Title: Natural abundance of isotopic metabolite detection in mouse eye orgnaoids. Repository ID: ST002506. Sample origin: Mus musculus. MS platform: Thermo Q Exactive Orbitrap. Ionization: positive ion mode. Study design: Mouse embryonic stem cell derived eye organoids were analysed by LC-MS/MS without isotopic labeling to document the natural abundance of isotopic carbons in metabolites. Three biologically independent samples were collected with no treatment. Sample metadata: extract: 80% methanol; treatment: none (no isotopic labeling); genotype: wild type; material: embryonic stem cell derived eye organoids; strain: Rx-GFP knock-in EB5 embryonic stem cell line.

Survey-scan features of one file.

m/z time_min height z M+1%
154.1328 16.21 1.1e5 - -
101.0709 16.21 1.0e5 - -
200.0484 16.21 1.0e5 - -
253.2383 16.21 8.1e4 - -
100.0860 16.21 6.6e4 - -
188.1392 16.23 2.4e5 - -
291.6395 16.23 1.4e5 - -
279.6856 16.23 1.1e5 - -
153.1384 16.23 6.9e4 - -
126.0912 16.23 6.8e4 - -
206.1479 16.23 6.6e4 - -
158.1536 16.26 1.3e5 - -
194.1173 16.26 1.2e5 - -
148.0966 16.26 8.5e4 - -
116.0747 16.26 7.8e4 - -
140.0704 16.26 6.3e4 - -
199.1537 16.26 6.0e4 - -
325.0463 16.29 1.0e5 - -
141.1385 16.32 9.6e4 - -
134.1173 16.32 8.8e4 - -
260.2434 16.32 8.5e4 - -
163.0534 16.32 6.8e4 - -
131.0814 16.34 1.9e5 - -
241.0643 16.34 1.7e5 - -
208.0748 16.34 1.0e5 - -
233.1588 16.34 7.6e4 - -
221.1773 16.34 6.8e4 - -
212.1485 16.34 6.4e4 - -
116.1084 16.34 6.1e4 - -
303.0647 16.34 6.1e4 - -
174.1125 16.34 6.0e4 - -
70.0652 16.37 8.4e5 - -
279.0915 16.37 3.3e5 - -
235.0563 16.37 3.0e5 - -
124.0240 16.37 2.2e5 - -
259.0751 16.37 2.2e5 - -
115.0632 16.37 1.3e5 - -
415.1753 16.37 1.1e5 - -
361.0938 16.37 1.1e5 - -
172.1524 16.37 9.8e4 - -
206.1308 16.37 9.3e4 - -
235.1531 16.37 8.3e4 - -
111.0552 16.37 8.0e4 - -
167.0893 16.37 7.9e4 - -
218.1489 16.37 7.4e4 - -
201.1522 16.37 7.4e4 - -
162.1224 16.37 7.2e4 - -
186.1131 16.37 6.9e4 - -
235.1745 16.37 6.6e4 - -
200.1849 16.37 6.2e4 - -
118.0905 16.40 1.1e5 - -
114.0703 16.40 9.5e4 - -
132.1307 16.40 9.1e4 - -
193.1269 16.40 8.0e4 - -
132.0976 16.43 2.3e5 - -
194.1586 16.43 1.0e5 - -
224.0877 16.43 8.0e4 - -
216.1799 16.43 6.6e4 - -
179.0900 16.45 5.2e5 - -
393.1935 16.45 4.8e5 - -
175.1440 16.45 2.9e5 - -
198.0977 16.45 1.9e5 - -
166.0543 16.45 1.8e5 - -
567.3044 16.45 1.2e5 - -
143.1183 16.45 9.2e4 - -
102.0928 16.45 8.6e4 - -
218.1018 16.45 7.1e4 - -
145.1520 16.45 6.7e4 - -
207.0781 16.45 6.6e4 - -
629.3038 16.45 6.3e4 - -
257.1091 16.48 6.7e5 1 13
371.1989 16.48 1.2e5 - -
380.1660 16.48 1.2e5 - -
183.1223 16.48 1.2e5 - -
179.1017 16.48 1.2e5 - -
697.4494 16.48 1.1e5 - -
185.1381 16.48 8.6e4 - -
214.0776 16.48 8.1e4 - -
105.0739 16.48 7.3e4 - -
175.1629 16.48 7.2e4 - -
129.0842 16.48 7.0e4 - -
202.1797 16.48 6.4e4 - -
207.1583 16.51 3.5e5 - -
112.8956 16.51 2.9e5 - -
298.1355 16.51 1.4e5 - -
171.1310 16.51 1.2e5 - -
132.1084 16.51 1.1e5 - -
124.0756 16.51 7.3e4 - -
523.3413 16.53 5.0e5 - -
545.3239 16.53 3.9e5 - -
60.0446 16.53 3.6e5 - -
719.4327 16.53 1.9e5 - -
92.0615 16.53 1.7e5 - -
154.0860 16.53 1.2e5 - -
213.2064 16.53 9.2e4 - -
219.1709 16.53 8.1e4 - -
168.0766 16.53 7.7e4 - -
174.9943 16.53 7.4e4 - -
222.0547 16.53 6.7e4 - -
175.1073 16.56 7.9e5 - -
